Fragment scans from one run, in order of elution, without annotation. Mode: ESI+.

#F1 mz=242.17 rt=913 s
abundant: 224.1199
less abundant: 99.9608, 121.0784, 154.0304, 182.0036, 196.0167, 198.1985, 200.1931, 200.9284, 214.1528, 221.0460
low abundance: 94.0542, 107.0347, 116.0113, 135.9102, 140.1152, 186.0963, 225.0132, 233.9039

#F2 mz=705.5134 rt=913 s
abundant: 689.1612
less abundant: 653.1536, 671.1161
low abundance: 459.3197, 615.2560, 669.2799, 675.4428, 686.3706

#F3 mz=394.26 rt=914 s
abundant: 316.2089, 376.2089
less abundant: 299.1344
low abundance: 149.0515, 263.2544, 281.1489, 317.3193, 331.2408, 358.1453, 377.0158

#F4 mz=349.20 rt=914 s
abundant: 331.1328
less abundant: 295.1538, 313.1020
low abundance: 161.0858, 175.0173, 181.0441, 201.1246, 206.9035, 233.0562, 235.2427, 241.1169, 251.1085, 265.1935, 285.3367, 285.9559, 289.0193, 303.0320, 321.3756

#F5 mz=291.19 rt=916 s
abundant: 167.0738, 273.2577
less abundant: 174.8830, 231.2004, 233.2561, 246.1283, 255.2192
low abundance: 172.9725, 197.0786, 205.0132, 217.2009, 237.1399, 245.0800, 247.1882, 249.8397, 270.2361, 271.3280

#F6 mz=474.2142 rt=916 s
abundant: 395.1793, 457.2822
less abundant: 213.2209, 308.3452, 314.3147, 317.1336, 329.8906, 336.1636, 338.7527, 379.2121, 429.2607, 455.9794, 456.6537
low abundance: 221.2345, 226.2825, 271.2497, 273.2798, 287.1953, 312.1259, 320.2343, 326.9531, 331.1211, 343.2324, 357.2292, 375.1737, 429.8769, 433.9202, 439.0997

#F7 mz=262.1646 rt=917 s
abundant: 246.0495
less abundant: 216.9682, 227.0782, 245.0255
low abundance: 147.0517, 221.1428

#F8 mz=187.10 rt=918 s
abundant: 110.9017
less abundant: 100.9712, 128.9427, 169.0118
low abundance: 145.8967

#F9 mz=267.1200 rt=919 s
abundant: 250.0394
less abundant: 186.1319, 210.8114, 217.1707, 223.2299, 226.2698, 251.2127
low abundance: 157.0333, 182.1348, 212.2445, 213.9507, 220.0338, 226.9792, 240.9258

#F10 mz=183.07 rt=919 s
abundant: 141.8829, 164.9377
less abundant: 140.8894, 155.1120
low abundance: 123.0406, 147.0068, 150.9109

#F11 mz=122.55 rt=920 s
abundant: 101.8619
less abundant: 78.8707, 87.9722, 93.9351, 95.0751, 106.9974
low abundance: 80.9260, 82.1171

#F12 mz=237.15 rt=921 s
abundant: 159.0342, 219.1362
less abundant: 177.0610, 181.0665
low abundance: 121.0538, 135.1048, 149.1503, 161.0551, 163.1459, 173.0090, 191.0880, 201.0444

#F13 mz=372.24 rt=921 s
abundant: 319.0811, 337.1454
less abundant: 146.9707, 213.0710, 227.1293, 230.9087, 240.7842, 249.1229, 258.9209, 259.7517, 267.0530, 287.2743, 309.1594, 327.2609, 335.7034, 354.0836, 354.9291
low abundance: 128.8778, 199.0817, 229.2861, 244.2517, 245.0594, 285.2579, 286.2334, 299.3358, 331.0043, 353.2410, 363.2397

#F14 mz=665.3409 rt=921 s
abundant: 415.2679, 421.2709, 632.9331, 647.1810, 655.8377
less abundant: 255.3044, 341.1185, 347.2075, 457.6983, 462.9015, 470.9526, 483.1737, 493.2797, 519.5076, 528.2781, 541.2845, 551.8936, 556.3568, 563.3325, 573.1987, 605.1454, 607.3946, 618.8681, 621.9628, 628.9880, 629.7062, 656.7808, 657.6526

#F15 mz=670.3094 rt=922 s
abundant: 652.1148, 653.5001
less abundant: 228.8330, 299.2000, 334.8972, 420.4500, 449.4226, 516.2468, 537.1349, 610.9048, 611.9436, 617.3006, 633.9548, 651.6111, 652.6559
low abundance: 218.9493, 435.2165, 441.1982, 484.1106, 607.5249, 634.8756

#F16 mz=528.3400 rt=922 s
abundant: 493.2511, 511.0913
less abundant: 229.1960
low abundance: 405.1957, 518.8519

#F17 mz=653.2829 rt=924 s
abundant: 324.3933, 586.8504, 635.2913
less abundant: 199.2372, 221.0312, 259.2895, 281.2306, 309.1673, 335.1197, 367.6562, 390.2857, 391.0027, 393.2284, 394.2078, 426.8964, 438.4712, 441.4261, 451.2477, 452.4660, 477.2406, 479.0717, 484.2398, 539.1525, 560.1185, 610.5794, 612.4100, 634.5466, 653.2777

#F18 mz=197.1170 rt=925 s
abundant: 135.0340, 178.9981
less abundant: 160.9858

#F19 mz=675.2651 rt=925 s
abundant: 340.9564, 357.2384, 565.1118, 583.1119
less abundant: 259.1806, 467.1128, 485.1067, 657.1800
low abundance: 230.9004, 339.1510, 431.0973, 441.2365, 449.1851, 528.9100, 547.1565, 639.2354

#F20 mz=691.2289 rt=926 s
abundant: 357.0259
less abundant: 655.1815, 673.2366
low abundance: 264.9764, 599.2690

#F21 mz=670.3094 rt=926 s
abundant: 616.9785, 653.0109
less abundant: 215.1308, 391.3993, 537.9390, 624.9543, 626.3264, 634.9071, 639.2866, 643.9758, 653.6522, 654.5035
low abundance: 205.1974, 281.3038, 353.1358, 405.2254, 519.4619, 556.0279, 557.2147, 565.3844, 590.9467, 610.4719, 652.4237

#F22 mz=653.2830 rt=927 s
abundant: 375.1911, 507.2878, 524.2998, 635.4322, 636.3144
less abundant: 231.0476, 300.1766, 301.2286, 334.2910, 360.0479, 366.8737, 403.1199, 430.1136, 530.5986, 544.1156, 574.4095, 584.6093, 595.4124, 596.6959, 604.3911, 608.3589, 609.1205, 618.4937, 622.1978, 623.8696, 637.1693
low abundance: 196.9575, 594.1667

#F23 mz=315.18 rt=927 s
abundant: 297.0775
less abundant: 240.8997, 259.1457, 279.1647
low abundance: 212.1440, 231.2144, 269.1819

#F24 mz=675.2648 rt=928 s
abundant: 340.9988, 357.2342, 565.1216, 583.2335, 657.1245
less abundant: 258.9704, 339.2568, 358.1500, 467.1806, 485.1243, 547.1348, 548.2911, 566.1151, 584.3087, 658.2574
low abundance: 342.0777, 441.2472, 449.1566, 468.3422, 486.2233, 528.9060, 639.3647

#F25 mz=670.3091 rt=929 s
abundant: 540.6745
less abundant: 205.0673, 476.3631, 509.2926, 510.2546, 512.8161, 536.6526, 571.1533, 581.2320, 600.8809, 608.0258, 635.8675, 637.2466, 645.9715, 654.2768, 655.3522, 664.0691
low abundance: 548.9528, 555.9674, 575.4460

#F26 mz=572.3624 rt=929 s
abundant: 537.1594, 555.1595
less abundant: 229.1393, 361.0973, 449.2997
low abundance: 405.2013, 493.1886, 555.7219

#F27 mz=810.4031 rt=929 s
abundant: 432.1688
less abundant: 367.1292, 450.0605, 792.4380
low abundance: 613.3098, 677.9594

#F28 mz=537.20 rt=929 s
abundant: 311.2476, 519.2725
less abundant: 183.0915, 201.0120, 219.2450, 220.9293, 253.2490, 273.0659, 317.0515, 361.0604, 405.0901, 419.3142, 423.9023, 441.0424, 449.2542, 473.3929, 478.8977, 487.1574, 490.7659, 491.2814, 501.1061, 509.2626, 513.5781, 518.5286, 528.5750
low abundance: 292.9520, 389.8732, 494.8695

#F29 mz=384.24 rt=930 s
abundant: 206.0467, 320.9877, 331.1766, 349.2520, 366.0585
less abundant: 189.1774, 268.9752, 271.8924, 279.0648, 307.1253, 323.9392, 336.2327, 338.1253, 339.0995, 343.0015, 352.2432, 366.9840, 375.2689
low abundance: 211.0829, 215.1604, 248.9486, 250.7888, 295.2664, 305.0774, 312.1620, 342.2581, 347.6591, 348.2343

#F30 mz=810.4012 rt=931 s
abundant: 432.2469, 433.2287
less abundant: 451.2043, 678.9018, 793.2725
low abundance: 319.0785, 367.0347, 368.2614, 388.2775, 450.0561, 555.4097, 613.0135, 614.0577, 766.8628, 776.2250

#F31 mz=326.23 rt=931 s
abundant: 269.1620, 270.0468
less abundant: 215.1789, 245.2010, 263.1626, 281.1522, 308.3320, 309.1142
low abundance: 108.9148, 192.0842, 206.0377, 233.0146, 252.1330, 257.1211, 268.1137, 290.1541, 299.2023, 307.7756

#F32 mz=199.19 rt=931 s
abundant: 157.9169, 181.0448
less abundant: 97.9949, 135.0610, 137.1194, 157.0952, 163.0615, 178.1419, 186.9431
low abundance: 69.0556, 72.0159, 80.8723, 82.9782, 84.0781, 96.9746, 107.1035, 107.8838, 110.9665, 121.9909, 129.0377, 136.1375, 143.1627, 149.1871, 161.0085, 171.0920, 179.0101

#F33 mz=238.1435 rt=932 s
abundant: 160.1371, 178.1290, 220.0554
less abundant: 139.9955, 159.0854, 177.2106, 182.0763, 192.0605, 193.1430, 216.8929, 220.8934
low abundance: 95.9867, 108.1108, 121.0596, 131.0446, 156.0345, 179.0354, 181.1563, 184.0516, 202.1800

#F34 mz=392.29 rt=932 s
abundant: 148.8980, 149.9710
less abundant: 166.9277, 279.8738, 356.2207, 374.2389
low abundance: 168.0338, 278.8569, 328.9994, 347.0897

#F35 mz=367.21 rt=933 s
abundant: 349.0968
less abundant: 313.2313, 331.1415
low abundance: 207.2244, 235.1042, 238.9722, 248.9952, 321.0609, 324.9934

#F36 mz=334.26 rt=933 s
abundant: 127.0451, 316.1463
less abundant: 227.1432, 266.9604, 274.3252, 288.3599, 289.1662, 298.1844, 317.0074
low abundance: 95.0647, 145.8653, 173.0363, 178.1561, 218.2180, 239.0732, 249.1698, 254.2858, 260.0048, 264.2004, 273.7568, 285.2560, 307.1415

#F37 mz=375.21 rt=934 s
abundant: 357.1943
less abundant: 259.1452, 339.3426
low abundance: 358.2651

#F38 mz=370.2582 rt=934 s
abundant: 300.2769, 353.0656
less abundant: 129.0326, 146.8579, 241.0451, 259.1778, 317.3526, 318.0209, 325.2640, 326.2756, 328.2212, 335.2625, 344.3846, 353.8460, 354.6701
low abundance: 110.9559, 162.0718, 179.1775, 186.8718, 197.0930, 285.2999, 298.8948, 307.1809, 315.2640, 316.6736, 318.9298, 329.2274, 334.7142

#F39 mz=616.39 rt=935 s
abundant: 581.2357, 599.1404
less abundant: 229.0448, 405.3283
low abundance: 317.2050, 361.2690, 449.1935, 493.1680

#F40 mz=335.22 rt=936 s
abundant: 299.1555, 317.0683
less abundant: 240.9997, 243.0022, 263.1046, 281.3405
low abundance: 131.1281, 148.8968, 165.1706, 169.1848, 187.1469, 204.8738, 207.2259, 215.0324, 233.1134, 251.1949, 278.0462, 280.8366, 285.2168, 287.0932, 303.0892

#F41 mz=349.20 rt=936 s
abundant: 331.1841
less abundant: 257.1760, 277.1783, 313.2548
low abundance: 159.0630, 171.0961, 188.9625, 207.1543, 259.3049, 284.9035, 295.3152, 303.2604

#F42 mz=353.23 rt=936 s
abundant: 335.0408
less abundant: 271.8842, 299.1768, 317.1935
low abundance: 175.1606, 259.1763, 263.2105, 277.1962, 281.0616, 344.0464

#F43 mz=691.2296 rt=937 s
abundant: 356.9806
less abundant: 358.0017, 673.1642
low abundance: 264.9513, 655.1498, 674.3019

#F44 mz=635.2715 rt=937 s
abundant: 523.3538, 543.1169, 616.9508
less abundant: 239.2833, 251.2851, 325.4031, 387.3190, 391.4520, 398.0021, 437.0965, 439.3111, 457.2814, 498.3673, 516.2830, 538.8401, 559.3198, 587.0418, 619.7879
low abundance: 504.9647, 572.1141, 573.3054, 586.1093, 588.6359, 616.3002

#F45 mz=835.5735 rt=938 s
abundant: 399.4562, 489.0704, 614.6437, 789.1342, 789.8358, 817.5927
less abundant: 349.1190, 497.2241, 537.2008, 551.1157, 557.3373, 603.6699, 629.3859, 664.7813, 667.5004, 737.4595, 799.2939, 816.8936
low abundance: 773.3334

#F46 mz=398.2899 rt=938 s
abundant: 299.2021, 317.0916
less abundant: 169.1900, 187.1235, 205.0450, 237.2359, 253.0556, 263.2317, 281.0826, 287.2025, 334.9579, 345.2200, 353.1880, 363.1920, 380.1283
low abundance: 135.1355, 145.1516, 179.1897, 189.1377, 195.1445, 201.2278, 211.1739, 257.1039, 327.3151, 342.0786, 348.9145, 380.7521, 381.3571

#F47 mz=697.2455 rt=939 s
abundant: 362.9479, 605.2279
less abundant: 361.1110, 507.1637, 587.2267, 599.2789, 627.2972, 676.9696, 679.0717, 680.3715
low abundance: 254.8477, 357.3926, 449.8518, 471.1518, 478.9336, 491.3355, 535.0982, 628.8376, 659.0598, 662.3289

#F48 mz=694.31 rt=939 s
abundant: 676.2499
less abundant: 359.0335, 360.0557
low abundance: 207.1296, 357.0587

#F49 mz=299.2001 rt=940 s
abundant: 281.2126
less abundant: 185.0897, 197.0997, 199.1194, 211.0748, 229.0551, 239.1797, 253.2420, 257.0798, 263.2184
low abundance: 143.0722, 147.1398, 171.0892, 183.1028, 201.1676, 213.1519, 215.1696, 221.1801, 225.1418, 235.1490, 243.1026, 271.2900

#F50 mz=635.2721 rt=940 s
abundant: 618.1616
less abundant: 248.9915, 300.1781, 335.1973, 347.2863, 409.2331, 410.0401, 411.4496, 418.8075, 422.3635, 424.5062, 427.4847, 473.9541, 507.9165, 509.3444, 544.3544, 552.9888, 565.1702, 590.3297, 599.0294, 600.2313, 619.6032
low abundance: 182.9675, 335.9441, 526.4490, 547.9498, 558.8735, 589.7825

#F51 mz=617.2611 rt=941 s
abundant: 299.1294, 317.3034, 581.1008, 599.1285
less abundant: 201.1469, 228.9584, 253.1851, 316.7364, 318.1325, 391.3554, 397.0568, 497.3478, 509.3905, 556.9742, 557.6449, 572.2380, 582.2982, 607.9259
low abundance: 270.9299, 325.0169, 333.2355, 409.2864, 421.2599, 466.0099, 472.0025, 533.2428, 598.5480, 604.9703

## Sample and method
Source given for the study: sea water
Acquired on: TSQ Vantage (Thermo Scientific)
Sample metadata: method: reverse phase LC, TSQ Vantage SRM, ESI; setting: coastal bay, surface water; material: surface seawater
Study: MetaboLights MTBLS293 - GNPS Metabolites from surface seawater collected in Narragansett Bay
